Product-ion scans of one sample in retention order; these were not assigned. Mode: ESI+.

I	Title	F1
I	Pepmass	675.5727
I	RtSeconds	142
#mz | intensity [%]
675.569 | 13
657.572 | 3
184.079 | 100
86.096 | 2

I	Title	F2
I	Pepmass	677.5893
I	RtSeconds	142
#mz | intensity [%]
677.579 | 14
184.079 | 100

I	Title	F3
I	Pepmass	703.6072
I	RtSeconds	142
#mz | intensity [%]
703.601 | 14
184.081 | 100

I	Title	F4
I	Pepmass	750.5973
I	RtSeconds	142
#mz | intensity [%]
750.592 | 27
703.604 | 29
496.344 | 3
184.081 | 100

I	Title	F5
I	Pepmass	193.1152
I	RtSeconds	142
#mz | intensity [%]
193.117 | 18
175.107 | 14
149.086 | 11
148.094 | 7
147.061 | 7
134.079 | 7
122.076 | 100
110.871 | 4
110.073 | 7
109.070 | 4
108.058 | 4
107.068 | 11
106.069 | 4
105.077 | 7
94.073 | 4
93.047 | 4
81.048 | 52
80.052 | 7
54.035 | 4
45.037 | 4
42.032 | 4
41.040 | 4

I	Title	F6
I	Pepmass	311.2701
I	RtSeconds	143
#mz | intensity [%]
254.141 | 50
237.146 | 50
232.109 | 50
176.061 | 50
149.096 | 50
136.054 | 25
135.119 | 50
134.073 | 25
130.053 | 50
125.099 | 25
123.076 | 25
122.073 | 100
121.110 | 25
111.045 | 25
109.102 | 25
107.062 | 25
81.075 | 50
79.055 | 50
69.070 | 50
57.071 | 50
55.054 | 50
49.973 | 50

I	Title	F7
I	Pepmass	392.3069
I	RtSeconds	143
#mz | intensity [%]
372.290 | 40
362.774 | 40
362.269 | 40
252.118 | 40
162.962 | 20
150.027 | 60
149.031 | 80
140.036 | 20
136.023 | 20
135.046 | 20
130.833 | 20
130.042 | 20
105.062 | 20
101.908 | 20
99.911 | 20
96.087 | 20
86.948 | 20
86.103 | 40
75.913 | 20
74.050 | 20
57.071 | 40
44.050 | 100

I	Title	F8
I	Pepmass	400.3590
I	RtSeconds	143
#mz | intensity [%]
400.359 | 43
341.284 | 11
239.244 | 4
144.107 | 2
85.030 | 100
60.083 | 12

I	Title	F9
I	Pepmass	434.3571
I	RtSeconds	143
#mz | intensity [%]
434.354 | 100
400.359 | 16
341.289 | 4
239.244 | 2
184.079 | 30
166.077 | 2
144.107 | 2
125.005 | 24
114.143 | 2
109.102 | 1
106.987 | 1
97.104 | 1
86.099 | 29
85.030 | 12
83.087 | 3
71.076 | 1
60.991 | 1
60.084 | 10
59.900 | 1
58.069 | 1
56.049 | 1
40.009 | 1

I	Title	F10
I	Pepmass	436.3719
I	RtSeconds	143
#mz | intensity [%]
436.374 | 100
434.360 | 40
280.100 | 1
260.134 | 1
240.789 | 1
231.283 | 1
184.077 | 14
180.905 | 1
166.074 | 1
152.114 | 1
148.099 | 1
125.002 | 19
124.061 | 1
112.949 | 1
104.106 | 1
86.097 | 19
71.074 | 1
69.078 | 1
60.896 | 1
60.080 | 5
56.031 | 1
40.949 | 1

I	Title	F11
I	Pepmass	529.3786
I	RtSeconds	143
#mz | intensity [%]
436.374 | 24
422.281 | 6
414.891 | 6
408.316 | 19
385.922 | 3
367.019 | 3
353.141 | 3
312.236 | 3
298.060 | 3
270.295 | 3
195.010 | 3
186.200 | 3
184.077 | 6
169.948 | 3
136.871 | 3
126.038 | 6
125.005 | 3
123.072 | 3
122.076 | 100
86.104 | 3
83.986 | 3
54.969 | 3

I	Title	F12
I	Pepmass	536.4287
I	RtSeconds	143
#mz | intensity [%]
536.432 | 100
503.118 | 13
494.289 | 5
415.055 | 22
341.035 | 23
326.979 | 7
299.077 | 5
281.061 | 74
240.101 | 5
223.067 | 7
221.086 | 12
184.081 | 7
181.030 | 5
166.070 | 5
149.049 | 5
147.069 | 19
125.002 | 2
122.074 | 7
104.109 | 20
91.058 | 2
86.099 | 7
73.052 | 2

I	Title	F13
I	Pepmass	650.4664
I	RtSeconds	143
#mz | intensity [%]
650.474 | 35
536.432 | 15
415.057 | 5
410.312 | 3
281.061 | 5
256.891 | 3
248.217 | 3
207.038 | 3
185.085 | 3
184.079 | 100
86.096 | 3
60.086 | 3

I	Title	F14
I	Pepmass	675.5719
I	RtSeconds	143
#mz | intensity [%]
675.573 | 12
184.081 | 100

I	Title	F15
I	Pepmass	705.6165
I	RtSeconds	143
#mz | intensity [%]
705.615 | 16
185.083 | 4
184.081 | 100

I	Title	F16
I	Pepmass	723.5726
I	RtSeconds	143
#mz | intensity [%]
723.572 | 100
705.608 | 39
664.503 | 30
540.499 | 8
185.083 | 5
184.079 | 86
86.099 | 4

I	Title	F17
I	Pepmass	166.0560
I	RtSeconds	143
#mz | intensity [%]
148.046 | 100
121.028 | 38
120.086 | 80
119.041 | 25
112.010 | 25
106.043 | 25
103.059 | 25
95.040 | 13
93.053 | 25
92.051 | 13
89.106 | 13
84.013 | 25
83.001 | 25
82.065 | 13
81.910 | 13
80.050 | 13
77.975 | 13
77.043 | 13
73.065 | 25
71.051 | 13
65.042 | 13
57.004 | 13

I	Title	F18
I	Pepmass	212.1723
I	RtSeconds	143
#mz | intensity [%]
170.086 | 100
168.081 | 100
131.962 | 100
121.107 | 100
120.084 | 50
119.062 | 50
110.043 | 50
109.014 | 50
100.065 | 50
96.058 | 50
94.067 | 100
93.072 | 50
89.060 | 50
88.080 | 50
81.078 | 100
70.069 | 100
69.070 | 100
67.055 | 50
57.071 | 50
55.007 | 50
47.049 | 50
45.031 | 100

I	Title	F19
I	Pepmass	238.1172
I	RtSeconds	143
#mz | intensity [%]
211.085 | 3
136.064 | 4
131.058 | 4
126.061 | 4
125.077 | 3
120.083 | 100
107.055 | 3
103.057 | 7
93.072 | 3
91.056 | 3
77.040 | 3

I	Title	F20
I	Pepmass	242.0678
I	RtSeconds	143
#mz | intensity [%]
200.056 | 4
154.047 | 100
123.064 | 4
120.083 | 10
119.077 | 8
118.071 | 8
112.053 | 4
98.976 | 6
91.052 | 4
82.031 | 4

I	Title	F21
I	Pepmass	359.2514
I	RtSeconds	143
#mz | intensity [%]
359.252 | 24
342.224 | 24
314.224 | 45
296.216 | 51
288.126 | 12
279.189 | 24
271.127 | 12
269.118 | 24
253.163 | 12
238.223 | 100
221.188 | 12
199.181 | 12
154.049 | 18
132.016 | 12
121.103 | 6
116.057 | 6
111.090 | 6
104.040 | 6
88.049 | 6
81.073 | 12
70.065 | 6
54.948 | 6

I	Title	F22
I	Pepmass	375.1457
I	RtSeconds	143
#mz | intensity [%]
357.116 | 50
296.211 | 50
285.111 | 50
249.194 | 25
243.100 | 100
240.099 | 25
238.229 | 25
233.986 | 25
201.069 | 25
191.046 | 25
157.080 | 25
151.060 | 25
148.976 | 25
142.098 | 25
132.014 | 25
118.067 | 25
115.014 | 25
111.038 | 25
99.909 | 25
97.032 | 75
87.979 | 25
53.070 | 25

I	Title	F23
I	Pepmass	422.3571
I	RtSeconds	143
#mz | intensity [%]
422.359 | 100
264.278 | 7
229.134 | 15
223.153 | 7
195.055 | 7
186.041 | 7
184.077 | 22
179.114 | 15
169.132 | 7
155.103 | 7
135.083 | 7
127.108 | 7
125.005 | 22
117.999 | 15
107.046 | 7
101.130 | 7
93.116 | 7
86.097 | 29
85.029 | 15
69.069 | 7
67.056 | 15
44.049 | 7

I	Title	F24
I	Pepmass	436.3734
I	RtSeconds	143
#mz | intensity [%]
436.371 | 100
422.370 | 3
238.957 | 3
184.083 | 22
167.068 | 2
166.066 | 3
147.880 | 2
127.000 | 2
125.002 | 33
123.109 | 2
110.945 | 2
104.052 | 2
98.987 | 3
96.911 | 2
87.098 | 2
86.097 | 24
85.105 | 2
76.018 | 2
68.059 | 2
65.902 | 2
60.083 | 13
47.020 | 2

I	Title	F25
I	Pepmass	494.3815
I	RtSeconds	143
#mz | intensity [%]
476.367 | 21
436.371 | 100
420.342 | 14
340.376 | 27
322.350 | 34
240.112 | 14
226.146 | 7
210.168 | 7
200.054 | 7
184.083 | 14
168.843 | 7
166.108 | 7
155.014 | 14
139.082 | 7
135.108 | 7
125.008 | 21
104.111 | 7
101.864 | 7
86.100 | 14
83.088 | 7
80.975 | 7
44.051 | 27

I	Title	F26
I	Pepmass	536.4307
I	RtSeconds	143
#mz | intensity [%]
536.429 | 100
503.127 | 11
494.361 | 4
415.049 | 27
341.035 | 8
326.971 | 8
322.365 | 4
299.072 | 6
281.061 | 46
240.114 | 4
223.077 | 4
221.084 | 6
190.088 | 2
184.075 | 4
181.043 | 4
161.016 | 2
158.883 | 2
156.997 | 2
149.046 | 4
147.069 | 15
104.108 | 14
73.046 | 4

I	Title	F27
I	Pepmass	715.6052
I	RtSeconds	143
#mz | intensity [%]
697.608 | 7
656.452 | 16
574.521 | 16
536.425 | 39
470.907 | 7
415.057 | 7
302.062 | 3
298.859 | 3
292.234 | 3
281.054 | 7
260.088 | 3
249.221 | 3
245.891 | 3
242.124 | 3
235.832 | 3
221.090 | 3
216.151 | 3
200.126 | 3
190.098 | 3
184.079 | 100
167.131 | 3
162.962 | 7

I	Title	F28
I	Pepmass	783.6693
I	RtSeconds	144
#mz | intensity [%]
765.664 | 4
740.511 | 4
725.603 | 10
724.540 | 8
723.587 | 4
715.591 | 6
698.562 | 4
666.511 | 8
664.129 | 4
642.548 | 6
629.583 | 4
600.524 | 4
574.517 | 6
394.813 | 4
275.810 | 4
262.059 | 22
185.091 | 6
184.079 | 100

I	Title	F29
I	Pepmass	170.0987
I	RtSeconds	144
#mz | intensity [%]
153.046 | 11
152.069 | 8
143.068 | 11
134.066 | 15
128.059 | 8
110.073 | 100
107.051 | 15
96.049 | 4
95.051 | 4
93.047 | 19
89.037 | 4
84.046 | 4
83.060 | 63
82.057 | 11
81.046 | 11
72.084 | 4
71.059 | 4
70.068 | 4
66.036 | 4
65.045 | 4
56.053 | 11
44.051 | 4

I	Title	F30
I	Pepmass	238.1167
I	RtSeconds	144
#mz | intensity [%]
131.052 | 3
126.060 | 3
120.084 | 100
103.055 | 7

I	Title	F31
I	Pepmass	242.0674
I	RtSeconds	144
#mz | intensity [%]
200.056 | 2
154.047 | 100
141.013 | 2
120.084 | 21
119.077 | 6
118.066 | 17
113.040 | 2
101.954 | 2
98.976 | 2
98.071 | 2
96.012 | 2

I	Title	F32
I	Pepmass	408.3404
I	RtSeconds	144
#mz | intensity [%]
408.336 | 100
207.932 | 4
184.077 | 35
180.108 | 4
174.983 | 4
166.070 | 4
165.059 | 4
162.946 | 4
154.047 | 34
149.034 | 9
147.171 | 4
130.160 | 9
125.000 | 37
107.903 | 4
104.106 | 4
98.979 | 4
91.053 | 4
90.938 | 4
89.863 | 4
86.100 | 27
60.084 | 4
49.005 | 4

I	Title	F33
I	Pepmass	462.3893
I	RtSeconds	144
#mz | intensity [%]
462.389 | 100
429.106 | 8
408.362 | 15
341.032 | 19
197.017 | 8
195.886 | 4
192.056 | 4
184.083 | 21
182.118 | 4
176.178 | 4
167.082 | 4
166.066 | 4
154.091 | 4
147.069 | 15
145.821 | 8
145.150 | 4
144.112 | 4
135.965 | 4
125.002 | 27
86.099 | 11
73.049 | 8
60.080 | 8

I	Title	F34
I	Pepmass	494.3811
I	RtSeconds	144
#mz | intensity [%]
494.380 | 95
476.361 | 33
462.389 | 59
420.348 | 25
340.373 | 25
322.355 | 100
297.844 | 17
213.878 | 8
210.180 | 8
193.222 | 8
191.108 | 8
184.073 | 8
155.017 | 17
139.975 | 8
136.047 | 8
125.006 | 8
119.077 | 17
104.109 | 17
94.019 | 8
84.084 | 8
83.081 | 8
44.051 | 25

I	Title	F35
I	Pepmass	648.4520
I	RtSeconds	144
#mz | intensity [%]
648.447 | 52
545.529 | 8
494.508 | 8
494.364 | 12
326.196 | 8
322.360 | 8
274.994 | 4
265.270 | 4
259.918 | 4
259.128 | 4
257.777 | 4
247.920 | 4
247.199 | 4
240.807 | 4
215.228 | 4
210.143 | 4
191.110 | 4
185.041 | 4
184.079 | 100
182.787 | 4
175.874 | 4
172.790 | 4

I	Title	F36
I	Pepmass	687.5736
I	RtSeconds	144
#mz | intensity [%]
687.573 | 15
648.440 | 6
408.694 | 6
376.756 | 6
304.078 | 3
296.245 | 6
284.317 | 3
252.024 | 3
251.794 | 3
239.853 | 3
233.791 | 3
223.017 | 3
220.841 | 3
219.784 | 3
218.207 | 3
203.019 | 3
191.044 | 3
189.927 | 3
184.083 | 100
178.154 | 3
158.951 | 6
152.119 | 3

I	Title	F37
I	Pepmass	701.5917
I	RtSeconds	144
#mz | intensity [%]
701.589 | 14
184.079 | 100

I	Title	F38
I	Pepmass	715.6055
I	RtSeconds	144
#mz | intensity [%]
701.596 | 42
683.577 | 3
656.470 | 3
184.081 | 100
125.003 | 4

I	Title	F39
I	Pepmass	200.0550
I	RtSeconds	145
#mz | intensity [%]
135.041 | 7
127.978 | 7
125.976 | 14
120.084 | 14
119.061 | 7
118.071 | 14
117.898 | 7
102.087 | 7
98.979 | 100
98.058 | 7
97.070 | 7
84.085 | 7
82.059 | 7
80.049 | 7
71.954 | 7
68.051 | 7
57.071 | 14
55.983 | 7
54.986 | 14
53.022 | 7
45.027 | 7
41.025 | 7

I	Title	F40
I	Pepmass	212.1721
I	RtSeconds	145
#mz | intensity [%]
150.048 | 33
139.090 | 33
137.051 | 33
125.088 | 33
124.067 | 33
120.078 | 33
119.062 | 33
111.088 | 33
101.015 | 33
100.060 | 33
98.982 | 67
97.067 | 33
94.067 | 33
93.062 | 33
89.059 | 33
83.083 | 33
82.049 | 33
81.045 | 33
67.057 | 67
45.034 | 100
43.019 | 33
41.042 | 33

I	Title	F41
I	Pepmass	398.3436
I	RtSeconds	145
#mz | intensity [%]
398.339 | 38
339.270 | 12
283.202 | 3
269.178 | 3
255.157 | 3
237.228 | 5
144.107 | 4
97.103 | 4
85.030 | 100
83.087 | 3
60.083 | 17

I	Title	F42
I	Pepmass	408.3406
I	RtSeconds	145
#mz | intensity [%]
408.339 | 100
398.342 | 16
217.034 | 2
184.083 | 32
176.141 | 2
167.033 | 2
166.061 | 4
165.059 | 4
150.057 | 2
138.111 | 2
133.066 | 2
132.116 | 2
125.002 | 41
103.116 | 2
98.983 | 2
86.099 | 13
85.034 | 7
81.962 | 2
71.074 | 7
60.079 | 7
57.034 | 2
44.047 | 2

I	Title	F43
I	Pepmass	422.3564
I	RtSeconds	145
#mz | intensity [%]
422.359 | 100
408.342 | 54
379.078 | 17
229.144 | 17
223.145 | 25
200.886 | 8
193.177 | 8
184.079 | 34
179.112 | 17
166.068 | 8
156.202 | 8
138.168 | 8
135.087 | 17
131.034 | 8
127.117 | 8
124.998 | 42
118.846 | 8
86.097 | 17
85.026 | 8
59.078 | 8
58.946 | 8
50.949 | 8

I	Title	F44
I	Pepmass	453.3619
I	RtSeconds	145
#mz | intensity [%]
453.364 | 100
435.347 | 88
422.364 | 13
341.263 | 13
340.280 | 13
339.295 | 13
322.266 | 26
280.185 | 19
279.181 | 19
228.169 | 13
210.164 | 13
209.168 | 13
163.052 | 13
146.067 | 13
145.073 | 6
136.972 | 6
135.088 | 6
132.085 | 6
121.090 | 26
120.083 | 51
104.056 | 13
96.084 | 13

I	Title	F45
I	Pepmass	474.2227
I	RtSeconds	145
#mz | intensity [%]
474.225 | 100
453.364 | 10
435.359 | 10
361.132 | 91
315.129 | 10
229.106 | 5
227.151 | 5
217.761 | 5
214.067 | 5
212.808 | 5
196.059 | 5
173.214 | 5
168.957 | 5
167.808 | 5
147.049 | 5
143.152 | 5
136.067 | 5
120.089 | 5
101.852 | 5
95.082 | 5
91.021 | 5
72.980 | 5

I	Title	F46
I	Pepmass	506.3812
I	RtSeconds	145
#mz | intensity [%]
506.382 | 100
488.333 | 17
474.246 | 17
472.824 | 8
413.190 | 8
389.855 | 8
369.432 | 8
366.652 | 17
361.130 | 8
358.850 | 8
345.670 | 8
240.105 | 17
193.914 | 8
187.141 | 8
185.095 | 8
184.075 | 17
133.952 | 8
111.054 | 8
109.108 | 8
104.114 | 25
86.103 | 8
82.953 | 8

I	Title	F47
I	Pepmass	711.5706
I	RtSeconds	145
#mz | intensity [%]
652.483 | 100
528.484 | 29
506.388 | 15
440.724 | 7
435.913 | 7
372.068 | 15
370.046 | 7
329.025 | 7
322.233 | 7
290.849 | 7
243.043 | 7
238.911 | 7
236.945 | 7
195.888 | 7
187.085 | 7
169.952 | 7
161.096 | 7
150.969 | 7
144.039 | 7
86.100 | 15
60.066 | 7
42.970 | 7

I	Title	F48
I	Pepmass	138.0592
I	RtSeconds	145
#mz | intensity [%]
121.035 | 67
96.048 | 100
95.048 | 67
82.071 | 33
78.008 | 33
77.042 | 67
69.054 | 33
68.051 | 33
67.033 | 33
66.035 | 29
63.014 | 29
59.937 | 29
59.005 | 29
56.050 | 29
54.960 | 29
53.971 | 29
52.895 | 29
47.070 | 29
46.035 | 29
45.046 | 29
42.030 | 29
41.041 | 29

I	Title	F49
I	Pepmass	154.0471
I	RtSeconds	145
#mz | intensity [%]
137.052 | 30
136.062 | 15
130.947 | 30
126.080 | 15
122.067 | 15
119.074 | 100
118.069 | 30
111.065 | 15
110.871 | 15
109.042 | 15
98.014 | 15
95.063 | 30
94.068 | 30
91.057 | 45
88.076 | 15
81.048 | 15
77.040 | 30
70.069 | 30
67.056 | 15
56.050 | 30
43.055 | 13
42.030 | 15

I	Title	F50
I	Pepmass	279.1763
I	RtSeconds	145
#mz | intensity [%]
201.051 | 9
149.029 | 100
121.028 | 2
120.086 | 17
86.099 | 6
57.071 | 14

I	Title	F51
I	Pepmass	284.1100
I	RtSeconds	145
#mz | intensity [%]
279.109 | 4
266.099 | 2
221.063 | 4
201.055 | 4
192.060 | 2
164.068 | 2
152.072 | 2
149.029 | 17
148.063 | 2
136.064 | 100
120.081 | 5
86.097 | 2
45.036 | 4

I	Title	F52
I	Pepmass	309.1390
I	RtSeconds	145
#mz | intensity [%]
309.140 | 9
223.979 | 9
211.126 | 9
198.068 | 9
177.116 | 9
174.067 | 36
137.018 | 4
136.068 | 21
128.057 | 100
116.071 | 4
104.062 | 9
102.042 | 4
100.041 | 17
93.073 | 4
91.057 | 21
87.028 | 4
85.016 | 4
78.981 | 4
74.011 | 9
64.055 | 4
59.069 | 4
55.058 | 4

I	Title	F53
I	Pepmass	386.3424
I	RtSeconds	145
#mz | intensity [%]
386.342 | 27
327.273 | 17
225.230 | 13
167.178 | 4
162.955 | 4
157.101 | 4
155.028 | 4
153.025 | 4
151.150 | 4
148.904 | 4
144.112 | 4
137.139 | 4
136.067 | 50
115.888 | 9
93.073 | 4
88.945 | 4
86.074 | 4
85.031 | 100
81.074 | 4
71.090 | 4
60.083 | 17
59.062 | 4

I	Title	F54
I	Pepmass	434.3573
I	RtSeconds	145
#mz | intensity [%]
434.354 | 100
305.189 | 1
304.299 | 1
299.116 | 1
256.754 | 1
201.951 | 1
184.079 | 19
166.064 | 2
136.067 | 2
125.002 | 20
109.077 | 1
104.111 | 1
98.984 | 1
97.102 | 1
89.018 | 1
86.097 | 20
85.029 | 1
83.090 | 1
71.077 | 2
70.065 | 1
69.047 | 1
60.082 | 5

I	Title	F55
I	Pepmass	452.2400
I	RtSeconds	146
#mz | intensity [%]
434.359 | 49
410.230 | 3
321.139 | 3
279.181 | 30
233.187 | 3
184.079 | 8
174.062 | 5
146.065 | 8
136.064 | 5
132.106 | 3
125.000 | 7
120.086 | 100
104.055 | 3
86.097 | 5
61.011 | 3

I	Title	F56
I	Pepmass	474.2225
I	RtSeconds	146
#mz | intensity [%]
474.225 | 100
433.347 | 11
361.135 | 76
309.293 | 5
288.104 | 5
285.244 | 11
279.177 | 11
272.239 | 5
237.241 | 5
220.883 | 5
214.052 | 16
188.074 | 5
177.114 | 5
174.056 | 5
171.056 | 5
146.069 | 11
143.051 | 5
136.073 | 5
120.083 | 21
104.994 | 5
96.915 | 5
83.047 | 5

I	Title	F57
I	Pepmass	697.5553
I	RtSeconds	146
#mz | intensity [%]
697.552 | 100
660.393 | 1
638.483 | 43
636.464 | 1
517.927 | 1
514.475 | 9
483.874 | 1
475.315 | 1
474.464 | 1
474.197 | 3
379.215 | 1
370.746 | 1
361.135 | 1
361.020 | 1
281.063 | 1
269.162 | 4
226.948 | 1
221.077 | 1
184.071 | 3
183.909 | 1
132.972 | 1
86.097 | 6

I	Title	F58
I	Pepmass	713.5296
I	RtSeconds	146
#mz | intensity [%]
697.552 | 100
654.455 | 52
638.479 | 41
530.450 | 12
514.491 | 12
475.275 | 8
365.663 | 4
309.199 | 4
305.268 | 4
253.774 | 4
232.934 | 8
191.914 | 4
187.027 | 4
184.077 | 16
162.959 | 8
159.059 | 4
147.190 | 4
136.068 | 4
87.047 | 4
86.097 | 12
76.978 | 4
44.023 | 4

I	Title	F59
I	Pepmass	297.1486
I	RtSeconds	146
#mz | intensity [%]
297.148 | 33
281.066 | 33
280.124 | 33
252.207 | 33
238.115 | 33
196.138 | 33
192.081 | 33
181.115 | 33
176.078 | 33
158.041 | 33
136.062 | 49
124.094 | 33
123.080 | 82
122.076 | 100
120.084 | 82
115.024 | 16
103.058 | 16
99.122 | 16
95.090 | 16
87.069 | 16
81.049 | 49
48.005 | 16

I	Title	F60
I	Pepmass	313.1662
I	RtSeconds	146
#mz | intensity [%]
296.129 | 5
273.052 | 5
157.080 | 5
136.069 | 8
133.085 | 3
132.138 | 3
130.035 | 3
127.075 | 3
123.078 | 3
122.071 | 3
121.090 | 3
120.084 | 100
108.895 | 3
107.068 | 3
103.055 | 3
95.089 | 3
93.051 | 3
91.054 | 10
85.026 | 3
81.050 | 3
69.075 | 3
57.071 | 3

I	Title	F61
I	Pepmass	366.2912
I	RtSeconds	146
#mz | intensity [%]
331.091 | 50
304.309 | 25
292.972 | 25
290.315 | 25
259.221 | 25
250.094 | 25
249.241 | 25
247.131 | 50
242.785 | 25
210.033 | 25
206.230 | 25
179.012 | 25
173.068 | 25
141.018 | 25
136.065 | 50
120.081 | 50
112.104 | 25
95.042 | 25
85.938 | 25
85.039 | 50
44.050 | 100
43.053 | 25

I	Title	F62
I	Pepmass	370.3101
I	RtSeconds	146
#mz | intensity [%]
343.422 | 10
262.262 | 10
240.040 | 10
222.025 | 10
184.075 | 10
170.097 | 10
144.098 | 5
135.121 | 5
125.104 | 5
121.104 | 5
117.060 | 5
111.100 | 5
97.099 | 10
95.086 | 5
86.094 | 10
85.029 | 100
84.010 | 5
83.087 | 10
82.052 | 5
69.076 | 5
60.943 | 5
60.084 | 10

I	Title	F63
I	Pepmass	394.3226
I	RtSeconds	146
#mz | intensity [%]
370.305 | 24
175.981 | 12
163.036 | 12
153.095 | 12
152.832 | 12
147.085 | 12
144.080 | 12
136.067 | 12
126.150 | 12
118.095 | 12
116.151 | 12
116.044 | 12
113.060 | 12
97.071 | 12
85.034 | 24
69.068 | 12
60.081 | 24
57.069 | 12
55.053 | 12
45.050 | 12
44.050 | 100
43.921 | 12

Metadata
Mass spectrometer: ABI Sciex 6600 TripleTOF
Sample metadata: run type: pooled QC; sample source: MCF-7 cell; material: Breast cancer cells; chromatography: Reversed phase; ACQUITY UPLC BEH Amide (100 x 2.1mm,1.7um)
Data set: Untargeted metabolomic profile in control and YEATS4 knockdown MCF-7 cells
